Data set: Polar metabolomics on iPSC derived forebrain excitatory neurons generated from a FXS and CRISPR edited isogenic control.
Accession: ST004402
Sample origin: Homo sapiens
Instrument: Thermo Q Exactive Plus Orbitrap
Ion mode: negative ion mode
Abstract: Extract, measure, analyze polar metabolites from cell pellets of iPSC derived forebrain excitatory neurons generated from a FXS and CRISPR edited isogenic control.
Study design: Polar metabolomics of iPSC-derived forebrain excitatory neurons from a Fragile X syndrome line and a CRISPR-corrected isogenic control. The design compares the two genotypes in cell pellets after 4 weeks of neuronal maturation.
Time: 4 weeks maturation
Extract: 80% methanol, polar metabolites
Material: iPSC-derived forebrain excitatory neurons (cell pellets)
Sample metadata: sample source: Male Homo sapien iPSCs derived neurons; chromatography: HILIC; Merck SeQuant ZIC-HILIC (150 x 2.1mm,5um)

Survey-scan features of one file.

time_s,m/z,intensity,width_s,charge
635,96.959,6.6e5,7,-
637,289.068,4.2e5,10,1
638,176.935,1.7e6,18,-
640,130.086,6.6e5,9,-
640,116.071,4.9e5,146,-
640,89.023,4.2e5,10,1
641,83.024,6.1e5,13,-
642,216.928,5.1e5,79,-
642,168.980,4.1e5,13,-
642,254.913,3.6e5,28,-
644,96.968,6.5e6,12,-
644,93.033,4.3e5,12,-
645,78.958,3.5e6,10,-
645,130.086,6.9e5,6,-
647,89.023,4.3e5,22,-
649,254.991,4.4e6,18,1
651,106.040,3.9e6,19,-
651,107.035,2.3e6,19,-
651,121.051,4.5e5,19,-
651,105.045,2.9e5,28,-
653,78.958,2.8e6,10,-
653,88.987,3.3e5,15,-
656,96.959,2.2e6,19,-
656,80.964,2.9e5,6,-
657,611.145,3.1e6,10,1
659,305.069,6.6e5,10,-
659,130.086,6.1e5,10,-
659,93.033,4.6e5,13,-
661,96.959,1.1e7,7,-
664,194.936,6.3e5,18,-
664,130.086,6.2e5,7,-
664,83.024,5.1e5,6,-
664,80.964,2.9e5,9,-
666,91.029,3.9e5,9,1
666,136.051,3.1e5,16,-
667,78.958,2.0e6,6,-
667,194.927,1.5e6,9,-
667,98.955,5.5e5,13,-
667,174.937,3.8e5,13,-
667,138.970,3.7e5,15,-
669,96.959,1.1e7,9,-
670,96.968,3.7e6,12,-
670,128.034,3.2e5,29,-
673,173.008,4.5e5,13,1
673,129.018,3.3e5,15,-
675,111.008,8.0e5,9,-
678,191.019,6.5e6,35,-
679,128.034,3.0e5,6,-
680,91.029,4.9e5,18,1
680,192.022,4.4e5,35,-
680,136.051,3.8e5,16,-
683,106.040,2.9e6,25,-
685,130.086,5.9e5,6,-
685,93.033,4.4e5,9,-
685,121.051,4.2e5,23,-
692,78.958,1.7e6,9,-
694,91.029,3.5e5,9,-
695,130.086,5.7e5,10,-
699,78.958,1.5e6,6,-
701,134.046,2.9e5,7,-
702,89.023,4.6e5,41,-
704,121.051,3.4e5,9,-
708,128.034,5.3e5,35,1
708,164.071,4.9e5,6,-
708,118.050,3.9e5,6,-
708,134.046,3.4e5,13,-
710,78.958,1.4e6,7,-
710,83.024,5.6e5,22,-
710,89.023,4.7e5,60,-
710,93.033,4.5e5,7,-
710,136.051,3.6e5,20,-
717,96.968,2.6e6,99,-
717,78.958,1.3e6,16,-
721,134.046,2.9e5,9,-
730,107.035,2.0e6,42,-
730,83.024,6.7e5,12,-
730,121.051,3.9e5,10,-
736,78.958,1.1e6,17,-
739,130.086,4.9e5,16,-
739,134.046,3.0e5,28,-
740,106.040,4.4e6,7,-
740,107.035,2.8e6,13,-
740,109.039,1.2e6,15,-
740,83.024,6.5e5,12,-
740,122.035,6.2e5,13,-
740,148.051,5.9e5,13,1
740,91.029,5.8e5,23,-
740,121.051,5.6e5,15,1
740,136.051,5.0e5,13,-
740,134.035,4.4e5,13,-
740,120.056,4.2e5,15,-
740,133.051,4.2e5,15,-
740,90.008,3.4e5,49,-
740,105.045,3.2e5,15,-
740,82.028,3.1e5,17,-
742,93.033,4.6e5,16,-
746,91.029,3.4e5,7,-
747,93.033,4.4e5,6,-
752,76.969,2.9e5,68,-
756,106.040,3.5e6,19,-
756,83.024,6.9e5,10,-
756,91.029,4.8e5,4,-
756,145.097,4.1e5,9,-
756,134.046,2.9e5,7,-
760,91.029,5.2e5,13,-
760,80.964,3.2e5,35,-
763,240.051,1.6e6,12,-
764,320.062,1.1e7,13,1
764,302.052,6.2e6,13,1
764,419.988,4.3e5,11,1
765,110.024,4.8e5,14,-
765,342.044,3.2e5,13,1
771,83.024,6.2e5,7,-
771,145.097,6.0e5,19,-
771,121.051,4.9e5,7,-
771,93.033,4.1e5,4,-
771,134.046,3.1e5,23,-
773,78.958,9.0e5,49,-
773,130.086,4.9e5,19,-
775,91.029,5.0e5,6,1
776,106.040,3.8e6,19,-
776,83.024,6.9e5,6,-
776,82.028,3.3e5,51,-
781,93.033,4.2e5,6,-
781,121.051,4.1e5,6,-
782,106.040,3.0e6,6,-
782,83.024,5.4e5,6,-
782,91.029,4.2e5,7,-
788,106.040,2.8e6,9,-
788,83.024,5.0e5,14,-
788,91.029,4.3e5,6,-
788,121.051,3.6e5,9,-
788,120.056,3.3e5,19,-
789,93.033,4.4e5,10,-
791,173.104,1.1e6,9,-
791,134.046,3.0e5,25,-
792,91.029,3.3e5,7,-
795,93.033,4.2e5,6,-
797,173.104,1.3e6,6,1
797,131.081,3.2e5,20,-
799,106.040,2.7e6,7,-
799,130.086,4.9e5,23,-
799,116.071,3.6e5,144,-
805,106.040,3.6e6,6,-
805,121.051,4.5e5,26,-
805,90.008,3.5e5,71,-
807,76.969,2.9e5,129,-
808,130.040,3.8e5,33,-
810,83.024,7.4e5,12,-
810,91.029,5.7e5,20,-
810,93.033,4.4e5,10,-
815,116.927,2.3e6,74,-
817,134.046,3.3e5,10,-
820,134.035,5.4e5,23,-
820,93.033,4.5e5,6,-
820,80.964,3.0e5,13,-
821,106.040,4.0e6,17,-
821,83.024,8.5e5,12,-
821,91.029,5.4e5,6,-
821,136.051,5.0e5,29,1
821,121.051,4.5e5,7,-
823,134.046,3.0e5,7,-
828,83.024,6.7e5,7,-
828,91.029,5.5e5,6,-
831,130.086,5.2e5,22,1
831,93.033,4.4e5,29,1
833,78.958,6.7e5,16,-
849,130.086,4.1e5,9,-
850,106.040,4.2e6,17,-
850,109.039,1.3e6,71,-
850,83.024,8.6e5,20,1
850,122.035,7.5e5,41,1
850,91.029,6.3e5,12,1
850,121.051,5.2e5,22,-
850,134.035,5.1e5,19,-
850,136.051,5.1e5,29,-
850,120.056,4.2e5,22,-
850,82.028,3.9e5,39,-
850,108.019,3.7e5,9,-
850,90.008,3.5e5,22,-
850,81.044,3.4e5,12,-
850,134.046,3.1e5,26,-
850,111.019,2.9e5,142,-
858,93.033,4.5e5,9,-
858,130.086,4.0e5,9,-
868,130.086,3.8e5,10,-
869,134.046,3.1e5,6,-
871,83.024,6.6e5,6,-
875,91.029,5.3e5,15,-
875,134.035,4.4e5,22,-
875,134.046,2.8e5,6,-
876,78.958,5.5e5,12,-
876,130.086,3.9e5,41,-
879,83.024,7.2e5,15,-
879,91.029,4.9e5,4,-
885,134.046,3.0e5,9,-
889,93.033,4.6e5,7,-
892,83.024,7.7e5,12,-
892,91.029,6.1e5,13,-
892,134.046,3.2e5,6,-
